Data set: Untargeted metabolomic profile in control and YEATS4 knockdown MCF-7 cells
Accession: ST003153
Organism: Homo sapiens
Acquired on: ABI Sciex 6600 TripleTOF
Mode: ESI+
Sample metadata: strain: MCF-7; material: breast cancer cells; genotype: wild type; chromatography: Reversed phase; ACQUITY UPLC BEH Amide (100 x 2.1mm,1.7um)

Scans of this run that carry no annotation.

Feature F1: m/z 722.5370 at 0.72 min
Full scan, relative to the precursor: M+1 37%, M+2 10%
722.5409 100
705.5145 40
133.0884 18
291.2427 11
89.0618 10
177.1199 8
175.1020 8
87.0468 4
335.2694 4
131.0727 4
579.3517 3
265.1787 3
221.1527 3
165.0971 2
191.1163 2
247.2216 2
309.1970 2
317.2655 2

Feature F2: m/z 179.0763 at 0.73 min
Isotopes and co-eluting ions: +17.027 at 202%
113.0327 100
112.0279 28
137.0672 24
126.0408 23
81.0704 12
91.0557 12
119.0531 12
144.0546 12
65.0405 7
121.0348 7
55.0551 5
58.9950 5
70.9978 5
99.0306 5
107.0479 5
164.0389 5

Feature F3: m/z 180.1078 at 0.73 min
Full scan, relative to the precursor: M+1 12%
91.0570 100
62.0617 19
44.0505 16
65.0405 3

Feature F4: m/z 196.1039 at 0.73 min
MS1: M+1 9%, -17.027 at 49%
91.0570 100
136.0801 60
137.0639 54
119.0515 44
107.0522 5
118.0676 5
109.0683 3

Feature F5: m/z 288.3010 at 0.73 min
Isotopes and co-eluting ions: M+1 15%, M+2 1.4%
106.0889 100
91.0557 90
288.3026 80
88.0778 43
71.0879 29
70.0666 28
136.0817 27
57.0702 27
137.0622 16
119.0515 15
43.0562 7
85.1028 7
107.0522 6
118.0722 4
270.2998 4

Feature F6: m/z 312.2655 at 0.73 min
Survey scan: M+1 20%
70.0654 100
198.1588 78
140.1446 74
288.3050 47
180.1440 43
81.0717 32
67.0564 26
84.0482 26
95.0863 26
106.0889 26
55.0572 19
71.0902 19
145.1074 19
58.0308 13
82.0744 13
83.0897 13
88.0805 13
93.0757 13

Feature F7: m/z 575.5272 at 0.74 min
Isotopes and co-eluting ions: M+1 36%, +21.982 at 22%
575.5288 100
261.0344 4
265.2634 4
237.2307 4
121.1043 3
83.0885 3
81.0717 3
95.0876 3
97.1045 3
109.1035 2
135.1227 2
69.0703 2
149.1371 2
111.1179 1
67.0552 1
123.1186 1
219.2217 1
137.1363 1

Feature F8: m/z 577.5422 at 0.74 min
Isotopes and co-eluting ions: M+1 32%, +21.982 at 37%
577.5400 100
575.5288 11
95.0890 3
265.2634 3
239.2437 3
109.1035 2
83.0872 2
81.0704 2
97.1017 2
71.0867 2
57.0712 1
135.1195 1
111.1194 1
123.1201 1
69.0714 1
85.1028 1
67.0564 1
247.2504 1

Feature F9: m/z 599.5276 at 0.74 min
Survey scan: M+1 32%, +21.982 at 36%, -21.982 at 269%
577.5434 100
599.5297 51
313.2854 15
203.1875 6
239.2437 4
81.0704 4
95.0863 4
67.0552 4
109.1035 3

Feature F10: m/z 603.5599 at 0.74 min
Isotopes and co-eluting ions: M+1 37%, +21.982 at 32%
603.5591 100
265.2611 5
109.1035 2
599.5297 2
95.0876 2
83.0872 2
81.0730 2
135.1195 2
247.2526 1
69.0714 1
67.0575 1
97.1031 1
111.1179 1
149.1388 1
121.1059 1
123.1217 1

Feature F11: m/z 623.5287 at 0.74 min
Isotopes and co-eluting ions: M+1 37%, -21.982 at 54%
603.5591 100
623.5364 53
339.2984 4
265.2679 4

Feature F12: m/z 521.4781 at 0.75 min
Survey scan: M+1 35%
521.4770 100
81.0716 21
95.0903 13
83.0858 12
109.1034 12
211.2121 10
85.1014 8
69.0702 7
71.0854 7
97.1017 7
123.1216 7
121.1043 6
67.0540 5
209.1949 5
240.2728 5
237.2305 5
57.0701 5
135.1177 4

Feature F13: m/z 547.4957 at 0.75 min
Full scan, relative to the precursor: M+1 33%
547.4937 100
237.2262 8
95.0862 8
109.1049 7
121.1043 7
69.0714 7
81.0716 7
135.1194 7
521.4706 6
97.1031 6
83.0897 5
123.1185 5
111.1223 4
149.1369 3
67.0552 2
137.1362 2
219.2215 2
265.2632 2

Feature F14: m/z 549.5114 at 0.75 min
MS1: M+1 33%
549.5112 100
547.4969 9
95.0862 5
81.0716 5
83.0871 4
211.2121 3
97.1017 3
109.1020 3
123.1200 3
69.0714 3
265.2632 3
71.0866 3
237.2305 3
85.1040 2
57.0712 2
239.2435 2
111.1208 2
137.1378 2

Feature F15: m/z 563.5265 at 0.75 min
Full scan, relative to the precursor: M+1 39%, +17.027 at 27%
549.5079 100
563.5184 60
83.0858 5
109.1020 5
265.2609 4
95.0876 4
71.0890 4
121.1012 4
225.2341 3
81.0716 3

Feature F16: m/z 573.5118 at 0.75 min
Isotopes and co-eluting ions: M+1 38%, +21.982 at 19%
573.5073 100
121.1027 11
563.5250 11
95.0876 10
237.2284 10
69.0702 9
81.0742 5
135.1177 5
137.1378 4
123.1200 4
83.0897 4
85.1040 4
97.1072 4
67.0563 3
109.1049 3
149.1404 3
263.2528 3
71.0878 2

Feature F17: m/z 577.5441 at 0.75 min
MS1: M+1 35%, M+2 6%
577.5396 100
95.0876 4
265.2655 4
239.2457 3
109.1020 2
81.0716 2
83.0884 2
97.1044 2
69.0702 2
71.0866 2
111.1208 2
85.1014 1
57.0712 1
135.1194 1
67.0552 1
123.1200 1
121.1073 1
247.2502 1

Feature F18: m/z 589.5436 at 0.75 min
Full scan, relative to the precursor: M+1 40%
577.5430 100
589.5438 20
265.2632 3
239.2414 3

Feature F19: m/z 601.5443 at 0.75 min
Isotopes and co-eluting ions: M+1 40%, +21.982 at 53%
601.5405 100
589.5438 11
265.2609 7
95.0876 6
263.2482 4
109.1034 3
81.0716 2
93.0729 2
121.1043 2
135.1243 2
247.2546 2
67.0563 2
69.0714 2
71.0902 2
111.1238 2
149.1335 2
163.1544 2
245.2411 2

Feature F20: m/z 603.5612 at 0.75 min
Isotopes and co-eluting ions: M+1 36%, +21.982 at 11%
603.5587 100
265.2632 7
601.5440 4
81.0716 3
83.0871 2
121.1043 2
95.0862 2
247.2524 2
109.1034 2
97.1044 1
135.1226 1
69.0714 1
67.0563 1
111.1208 1
149.1369 1
123.1185 1
151.1517 1
57.0691 1

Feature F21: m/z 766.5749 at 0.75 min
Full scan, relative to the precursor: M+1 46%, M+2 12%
577.5430 100
603.5552 74
766.5665 59
749.5376 16
89.0605 5
265.2678 5
133.0916 4

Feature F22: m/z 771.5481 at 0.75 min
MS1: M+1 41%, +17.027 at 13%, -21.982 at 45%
771.5395 100
195.0079 28
577.5396 21
599.5223 12
766.5781 8
749.5376 5
313.2752 3
150.0204 2
221.1484 2
335.2667 2
549.5079 2
617.5425 2
769.1523 2
197.0168 1
199.1530 1
219.0946 1
245.0607 1
247.2148 1

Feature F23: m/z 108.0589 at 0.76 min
81.0476 100
54.0359 18

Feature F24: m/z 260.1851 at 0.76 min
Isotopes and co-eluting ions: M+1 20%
144.0849 100
72.0831 39
81.0463 10
156.1758 5
55.0551 4
58.9961 4
87.0284 4
57.0712 3
83.0884 3

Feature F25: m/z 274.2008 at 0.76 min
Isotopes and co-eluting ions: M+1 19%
144.0866 100
170.1919 22
86.1000 16
55.0541 11
76.0204 11
81.0729 11
95.0862 11
67.0563 8
69.0714 8
72.0843 8
83.0871 8
87.0310 8
101.0420 8
109.1034 8
228.1818 8
58.9961 5
74.0060 5
88.0250 5

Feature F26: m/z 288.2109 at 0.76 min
184.2126 100
242.2024 51
69.0725 47
55.0561 46
87.0284 45
83.0871 40
81.0729 38
106.0874 28
95.0862 27
76.0241 26
116.0558 23
58.9972 23
67.0540 21
109.1034 20
88.0778 19
271.1830 16
101.0462 14
97.1003 14

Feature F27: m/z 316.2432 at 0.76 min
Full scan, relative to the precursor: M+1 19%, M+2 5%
212.2468 100
270.2372 61
95.0889 58
69.0714 43
87.0271 38
83.0884 32
97.1017 29
76.0216 29
184.2126 26
81.0704 25
109.1020 24
72.0831 23
67.0552 21
288.2976 19
101.0448 18
188.1205 17
58.9961 16
116.0543 16

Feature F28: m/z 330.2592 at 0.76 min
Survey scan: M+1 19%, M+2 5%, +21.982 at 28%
226.2582 100
76.0229 55
86.0974 52
284.2458 49
312.1296 43
95.0862 40
83.0858 40
81.0704 40
69.0714 35
87.0271 33
109.1034 32
101.0420 26
116.0543 23
58.9950 23
67.0552 21
55.0561 18
57.0701 17
97.1044 17

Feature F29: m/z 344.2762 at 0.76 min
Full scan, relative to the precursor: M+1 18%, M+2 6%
240.2772 100
344.2762 55
298.2661 37
87.0271 31
97.1017 24
83.0884 23
58.9950 22
81.0704 21
95.0889 19
76.0241 19
109.1064 18
69.0702 17
101.0420 14
67.0563 13
120.0857 12
105.0045 10
55.0551 10
71.0890 9

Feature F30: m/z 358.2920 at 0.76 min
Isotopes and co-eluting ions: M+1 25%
240.2837 100
81.0716 93
254.2960 86
120.0672 54
83.0871 39
74.0616 36
95.0903 36
109.1078 36
298.2710 36
312.2811 36
57.0712 29
69.0725 29
71.0854 29
85.1027 29
88.0791 29
102.0603 29
120.9976 29
122.0309 29

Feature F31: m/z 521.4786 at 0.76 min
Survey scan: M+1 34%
521.4770 100
95.0889 24
81.0716 17
105.0708 15
109.1020 14
57.0722 13
71.0878 11
97.1044 9
83.0897 9
123.1200 8
121.1073 8
268.3116 8
135.1210 7
211.2121 6
67.0563 6
209.1990 6
89.0605 5
99.1187 5

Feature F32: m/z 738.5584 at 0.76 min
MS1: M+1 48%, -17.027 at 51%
549.5013 100
521.4706 34
548.4938 9
566.4981 9
109.1020 7
237.2197 5
339.3137 5

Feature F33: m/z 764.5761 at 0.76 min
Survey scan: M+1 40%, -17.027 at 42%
575.5284 100
549.5079 12
592.5334 5
311.2686 3
313.2877 3
339.3111 3
421.2705 3
548.4839 3
574.5073 3
589.5336 3
738.5510 3

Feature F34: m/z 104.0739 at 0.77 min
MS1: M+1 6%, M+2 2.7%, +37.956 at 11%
44.0513 100

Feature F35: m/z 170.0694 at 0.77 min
139.0502 100
84.0816 24
93.0579 24
44.0532 18
58.9961 18
92.0507 18
116.0558 18
138.0395 18
152.0636 18
65.0439 12
67.0517 12
69.0714 12
70.0689 12
77.0408 12
80.0536 12
82.0540 12
96.0465 12
97.0518 12

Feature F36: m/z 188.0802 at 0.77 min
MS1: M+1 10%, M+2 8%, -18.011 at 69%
139.0486 100
170.0672 86
140.0563 36
152.0550 36
99.0291 28
107.0754 24
65.0405 12
58.9950 11
106.0700 8
138.0412 6
87.0284 4

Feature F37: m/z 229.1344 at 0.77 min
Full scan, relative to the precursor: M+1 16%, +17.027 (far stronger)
170.0690 100
139.0469 99
92.0574 33
152.0550 33
67.0540 26
149.1352 26
182.0938 26
58.9961 20
81.0716 20
83.0871 20
91.0583 20
95.0875 20
96.0906 20
99.0319 20
107.0754 20
120.0795 20
140.0546 20
211.0936 20

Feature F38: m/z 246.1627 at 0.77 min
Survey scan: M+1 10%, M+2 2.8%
58.9961 100
81.0716 95
142.1631 83
69.0714 80
86.9917 58
67.0563 51
83.0884 50
55.0561 44
200.1518 40
76.0228 33
105.0031 27
116.0543 26
101.0434 21
57.0712 19
88.0237 17
229.1316 17
123.1184 12
95.0889 12

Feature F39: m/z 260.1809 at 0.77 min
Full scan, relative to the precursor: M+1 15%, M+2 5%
144.0832 100
55.0540 37
81.0703 31
87.0284 30
83.0858 28
58.9982 27
72.0854 26
156.1793 24
69.0702 21
95.0889 19
67.0563 16
76.0216 14
88.0237 12
101.0448 12
116.0543 12
142.1648 12
200.1577 12
214.1716 12

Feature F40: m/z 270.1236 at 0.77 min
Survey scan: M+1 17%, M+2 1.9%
270.1239 100
242.1236 75
252.1066 42
224.1113 24
105.0362 24
123.0732 19
150.0582 15
138.0593 12
91.0569 10
137.0917 6
223.1004 5
239.1000 5
240.1116 5
95.0875 4
122.0634 4
151.0653 4
164.0747 4
210.1839 4

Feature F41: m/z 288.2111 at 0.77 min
104.0734 100
44.0504 99
184.2126 72
57.0712 65
106.0917 49
270.2903 46
88.0764 36
86.0609 34
71.0878 33
87.0284 32
183.1783 31
95.0889 28
102.0943 26
81.0716 23
242.1980 23
69.0725 23
83.0871 23
76.0241 19

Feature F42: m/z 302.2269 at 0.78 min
288.2999 100
106.0888 45
256.2202 41
81.0716 40
171.0932 38
72.0818 33
95.0903 33
109.1019 33
249.1919 33
270.2903 33
69.0749 26
198.2258 26
55.0582 20
57.0701 20
58.9950 20
71.0878 20
83.0909 20
86.0596 20

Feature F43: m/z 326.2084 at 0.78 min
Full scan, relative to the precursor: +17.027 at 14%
57.0712 100
88.0421 80
67.0551 60
70.0277 60
93.0674 60
119.0882 60
41.0378 40
79.0596 40
81.0779 40
83.0897 40
91.0556 40
94.0775 40
95.0862 40
99.0823 40
107.0856 40
111.0867 40
121.1027 40
122.0619 40

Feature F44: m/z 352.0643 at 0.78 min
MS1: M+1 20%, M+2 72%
154.0492 100
125.0188 24
69.0690 19
81.0729 14
95.0834 14
136.0816 14
200.0544 14
105.0736 10
107.0914 10
109.1034 10
118.0705 10
120.0810 10
121.1058 10
130.0705 10
137.1361 10
147.1118 10
160.0458 10
221.1400 10

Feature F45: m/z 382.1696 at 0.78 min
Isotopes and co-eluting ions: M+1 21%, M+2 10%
250.1179 100
182.0559 51
194.0533 21
382.1654 14

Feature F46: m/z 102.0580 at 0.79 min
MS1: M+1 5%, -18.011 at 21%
43.0203 100
56.0513 81
74.0254 72
60.0478 29
46.0301 18
41.0414 14
42.0360 14
44.0542 14
84.0456 9
45.0362 5
51.9145 5
57.0372 5
58.0693 5
69.8832 5
85.0289 5
41.9058 4
46.9297 4
50.0372 4

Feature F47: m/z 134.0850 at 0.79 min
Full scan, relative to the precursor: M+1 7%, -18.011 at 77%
56.0502 100
74.0617 34
57.0362 18
60.0456 8

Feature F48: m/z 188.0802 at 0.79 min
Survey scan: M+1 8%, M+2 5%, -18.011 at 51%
170.0655 100
152.0603 65
139.0470 65
56.0502 39
99.0292 39
107.0784 31
140.0531 31
74.0653 19
138.0429 19
57.0341 12
58.9983 12
60.0467 12
87.0271 12
106.0759 12
126.0424 12
134.0759 12
175.0499 12
46.0177 6

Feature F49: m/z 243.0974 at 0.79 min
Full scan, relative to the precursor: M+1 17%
198.0737 100
172.0930 92
243.0957 40
170.0765 11
145.0803 9
200.0863 5
91.0570 5
103.0566 4
92.0602 4

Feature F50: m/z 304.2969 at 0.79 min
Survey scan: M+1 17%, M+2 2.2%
274.2862 100
256.2722 20
88.0778 11
106.0889 9
70.0666 3

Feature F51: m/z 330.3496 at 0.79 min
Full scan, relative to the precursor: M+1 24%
330.3495 100
312.3334 10
106.0903 9
198.0875 9
88.0778 7
57.0723 2
70.0678 2
102.0930 2
256.2699 2
286.3230 2
71.0879 2
304.2963 2
43.0553 1
85.1054 1
45.0353 1
56.0502 1
67.0552 1
109.1064 1

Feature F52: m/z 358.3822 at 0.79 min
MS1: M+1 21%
358.3819 100
330.3546 22
106.0874 6
340.3683 5
88.0778 4
87.0468 3
312.3235 3
52.9177 2
71.0902 2
79.0584 2
57.0680 1
60.0380 1
67.0540 1
68.0520 1
69.1006 1
70.0689 1
76.0168 1
99.0306 1

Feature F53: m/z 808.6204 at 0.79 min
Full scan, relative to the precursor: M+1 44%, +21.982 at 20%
808.6186 100
184.0792 46

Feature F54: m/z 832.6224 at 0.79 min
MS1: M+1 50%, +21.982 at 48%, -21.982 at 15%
832.6203 100
184.0811 46
808.6146 22

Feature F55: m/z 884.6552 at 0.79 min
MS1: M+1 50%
884.6589 100
832.6203 58
184.0811 27

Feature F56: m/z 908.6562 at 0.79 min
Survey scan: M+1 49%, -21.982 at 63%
908.6583 100
884.6506 67
184.0792 27

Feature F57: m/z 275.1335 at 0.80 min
257.2786 100
88.0791 97
106.0903 65
70.0677 47
89.0830 28
57.0722 25
107.0929 21
102.0943 21
43.0571 13
103.0993 8
71.0866 8
231.2618 8
58.0757 8
72.0926 5
85.1040 4
44.0532 4
41.0405 4

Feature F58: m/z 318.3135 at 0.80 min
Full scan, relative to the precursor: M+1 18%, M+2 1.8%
275.2877 100
256.2742 91
318.3125 60
88.0777 18
257.2786 16
102.0929 9
70.0654 6
106.0903 6
300.3035 5
57.0712 3

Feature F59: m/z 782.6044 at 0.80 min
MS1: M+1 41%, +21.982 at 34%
782.6026 100
184.0791 70
780.5870 12

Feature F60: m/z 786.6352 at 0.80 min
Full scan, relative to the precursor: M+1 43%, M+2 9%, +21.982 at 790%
786.6337 100
184.0810 57
782.5987 43

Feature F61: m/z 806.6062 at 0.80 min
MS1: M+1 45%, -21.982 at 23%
806.6050 100
184.0791 56
786.6337 6

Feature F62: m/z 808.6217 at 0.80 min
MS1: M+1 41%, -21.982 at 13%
808.6180 100
184.0810 57
806.6011 11

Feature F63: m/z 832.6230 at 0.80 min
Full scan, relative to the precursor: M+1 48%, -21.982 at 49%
832.6197 100
184.0810 41
808.6180 41

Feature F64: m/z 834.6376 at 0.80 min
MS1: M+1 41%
834.6364 100
184.0810 42
832.6238 13

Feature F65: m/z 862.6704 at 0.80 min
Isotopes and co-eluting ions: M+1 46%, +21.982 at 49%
862.6717 100
834.6404 49
184.0810 37

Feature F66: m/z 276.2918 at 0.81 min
274.2836 100
276.2913 23
256.2720 16
106.0888 13
88.0791 12
70.0665 6
57.0712 3
258.2827 3

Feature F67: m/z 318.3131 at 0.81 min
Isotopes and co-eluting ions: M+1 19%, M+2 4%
256.2720 100
318.3125 73
88.0777 15
102.0943 8
300.3035 5
70.0665 5

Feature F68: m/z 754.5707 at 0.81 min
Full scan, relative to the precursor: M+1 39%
754.5670 100
184.0791 94
256.2720 15
318.3150 11

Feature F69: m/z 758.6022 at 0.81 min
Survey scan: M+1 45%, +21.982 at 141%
758.6027 100
184.0791 87

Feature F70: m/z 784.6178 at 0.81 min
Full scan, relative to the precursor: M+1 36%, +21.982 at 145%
784.6168 100
184.0791 62
780.5870 18

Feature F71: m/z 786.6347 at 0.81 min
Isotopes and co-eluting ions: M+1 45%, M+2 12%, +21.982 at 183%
786.6298 100
184.0791 60
784.6208 13

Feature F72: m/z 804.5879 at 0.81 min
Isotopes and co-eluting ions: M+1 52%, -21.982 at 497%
804.5827 100
786.6298 71
184.0791 61

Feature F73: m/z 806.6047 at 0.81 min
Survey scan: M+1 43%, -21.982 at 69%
806.6011 100
184.0791 47
804.5867 5

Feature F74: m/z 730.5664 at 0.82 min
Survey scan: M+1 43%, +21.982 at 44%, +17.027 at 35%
184.0811 100
730.5714 75
